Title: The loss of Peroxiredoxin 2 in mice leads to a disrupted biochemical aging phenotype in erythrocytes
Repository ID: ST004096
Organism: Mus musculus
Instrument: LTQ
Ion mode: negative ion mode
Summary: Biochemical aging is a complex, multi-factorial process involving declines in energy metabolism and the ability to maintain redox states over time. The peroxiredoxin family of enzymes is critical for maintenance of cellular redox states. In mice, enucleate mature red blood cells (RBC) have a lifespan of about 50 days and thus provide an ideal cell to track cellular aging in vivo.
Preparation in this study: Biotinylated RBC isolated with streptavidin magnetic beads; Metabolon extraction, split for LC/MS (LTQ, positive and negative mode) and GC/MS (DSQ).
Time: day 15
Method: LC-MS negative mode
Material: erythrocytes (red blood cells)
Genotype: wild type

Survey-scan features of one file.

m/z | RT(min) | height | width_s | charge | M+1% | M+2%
240.2 | 2.62 | 1.5e3 | 5 | - | - | -
311.1 | 2.63 | 1.2e3 | 5 | - | - | -
306.3 | 2.63 | 9.8e2 | 4 | - | - | -
389.1 | 2.64 | 3.5e3 | 2 | 1 | 28 | -
267.3 | 2.64 | 1.1e3 | 4 | - | - | -
574.1 | 2.64 | 9.5e2 | 2 | - | - | -
120.5 | 2.65 | 3.9e3 | 3 | - | - | -
194.1 | 2.65 | 1.9e3 | 3 | - | - | -
225.1 | 2.67 | 2.1e3 | 5 | - | - | -
300.5 | 2.67 | 1.8e3 | 3 | - | - | -
206.5 | 2.67 | 1.1e3 | 3 | - | - | -
222.2 | 2.67 | 1.1e3 | 11 | - | - | -
286.8 | 2.67 | 3.8e3 | 2 | - | - | -
156.3 | 2.67 | 1.3e3 | 11 | - | - | -
204.6 | 2.67 | 1.3e3 | 5 | - | - | -
440.6 | 2.68 | 1.1e3 | 6 | - | - | -
264.2 | 2.68 | 1.1e3 | 7 | - | - | -
471.3 | 2.69 | 2.4e3 | 3 | - | - | -
328.7 | 2.69 | 1.6e3 | 5 | - | - | -
216.2 | 2.69 | 9.5e2 | 2 | - | - | -
417.3 | 2.70 | 1.9e3 | 3 | - | - | -
250.7 | 2.71 | 3.6e3 | 25 | - | - | -
434.3 | 2.71 | 1.0e3 | 1 | - | - | -
187.1 | 2.72 | 4.9e3 | 3 | - | - | -
280.7 | 2.72 | 1.1e3 | 5 | - | - | -
246.4 | 2.73 | 1.6e3 | 10 | - | - | -
237.1 | 2.73 | 1.4e3 | 6 | - | - | -
206.2 | 2.73 | 1.3e3 | 5 | - | - | -
472.3 | 2.73 | 1.1e3 | 3 | - | - | -
282.4 | 2.73 | 9.9e2 | 11 | - | - | -
242.4 | 2.74 | 1.5e3 | 10 | - | - | -
250.2 | 2.74 | 1.4e3 | 8 | - | - | -
367.1 | 2.74 | 1.4e3 | 4 | - | - | -
293.0 | 2.74 | 9.4e2 | 3 | - | - | -
238.1 | 2.75 | 4.9e3 | 2 | - | - | -
203.0 | 2.75 | 3.7e3 | 3 | - | - | -
249.2 | 2.75 | 1.8e3 | 5 | - | - | -
273.0 | 2.75 | 1.2e3 | 6 | - | - | -
350.6 | 2.76 | 1.5e3 | 9 | - | - | -
374.4 | 2.76 | 1.3e3 | 5 | - | - | -
376.8 | 2.76 | 1.1e3 | 4 | - | - | -
160.3 | 2.77 | 1.3e3 | 5 | - | - | -
278.2 | 2.77 | 1.1e3 | 7 | - | - | -
482.3 | 2.77 | 9.9e2 | 6 | - | - | -
263.0 | 2.77 | 9.8e2 | 9 | - | - | -
334.6 | 2.77 | 1.9e3 | 15 | - | - | -
514.9 | 2.77 | 9.7e2 | 4 | - | - | -
177.1 | 2.78 | 4.4e3 | 3 | - | - | -
328.4 | 2.78 | 1.5e3 | 7 | - | - | -
218.4 | 2.78 | 1.2e3 | 3 | - | - | -
329.6 | 2.78 | 1.2e3 | 5 | - | - | -
191.1 | 2.80 | 2.5e3 | 2 | - | - | -
192.2 | 2.80 | 1.0e3 | 2 | - | - | -
312.6 | 2.81 | 1.9e3 | 23 | - | - | -
266.9 | 2.81 | 1.8e3 | 17 | - | - | -
372.9 | 2.81 | 1.2e3 | 8 | - | - | -
412.3 | 2.81 | 9.4e2 | 5 | - | - | -
515.3 | 2.82 | 2.4e3 | 2 | - | - | -
413.3 | 2.83 | 5.5e3 | 2 | 1 | 24 | -
246.4 | 2.83 | 1.6e3 | 5 | - | - | -
516.5 | 2.83 | 1.4e3 | 2 | - | - | -
206.2 | 2.83 | 1.0e3 | 3 | - | - | -
456.1 | 2.83 | 9.3e2 | 3 | - | - | -
333.6 | 2.84 | 1.4e3 | 21 | - | - | -
506.9 | 2.84 | 1.3e3 | 3 | - | - | -
228.9 | 2.85 | 7.4e3 | 29 | - | - | -
418.3 | 2.85 | 1.3e3 | 14 | - | - | -
312.0 | 2.85 | 1.1e3 | 5 | - | - | -
144.4 | 2.87 | 2.7e3 | 2 | - | - | -
574.1 | 2.87 | 1.0e3 | 4 | 1 | 41 | -
456.3 | 2.87 | 9.4e2 | 4 | - | - | -
270.2 | 2.88 | 3.3e3 | 3 | - | - | -
281.3 | 2.88 | 1.8e3 | 12 | - | - | -
224.1 | 2.88 | 1.7e3 | 3 | - | - | -
156.2 | 2.88 | 1.5e3 | 5 | - | - | -
160.3 | 2.88 | 1.4e3 | 5 | - | - | -
657.9 | 2.88 | 9.3e2 | 3 | - | - | -
396.2 | 2.89 | 1.0e4 | 3 | - | - | -
421.1 | 2.89 | 7.3e3 | 3 | 1 | 32 | 19
284.2 | 2.89 | 2.6e3 | 12 | - | - | -
297.4 | 2.89 | 1.9e3 | 4 | - | - | -
140.2 | 2.89 | 1.7e3 | 3 | - | - | -
272.1 | 2.89 | 1.6e3 | 2 | - | - | -
257.2 | 2.89 | 1.5e3 | 4 | - | - | -
239.1 | 2.89 | 1.4e3 | 3 | - | - | -
220.2 | 2.89 | 1.3e3 | 4 | - | - | -
288.0 | 2.89 | 1.0e3 | 3 | - | - | -
248.5 | 2.89 | 1.0e3 | 6 | - | - | -
258.3 | 2.89 | 7.0e3 | 3 | - | - | -
223.1 | 2.89 | 5.4e3 | 3 | - | - | -
215.2 | 2.89 | 5.1e3 | 3 | - | - | -
205.0 | 2.89 | 3.3e3 | 3 | - | - | -
442.8 | 2.89 | 2.0e3 | 3 | - | - | -
263.9 | 2.89 | 1.7e3 | 3 | - | - | -
381.3 | 2.89 | 1.7e3 | 4 | - | - | -
458.4 | 2.89 | 1.7e3 | 3 | - | - | -
435.0 | 2.89 | 1.6e3 | 3 | - | - | -
286.1 | 2.89 | 1.5e3 | 4 | - | - | -
250.2 | 2.89 | 1.5e3 | 2 | - | - | -
494.7 | 2.89 | 1.4e3 | 2 | - | - | -
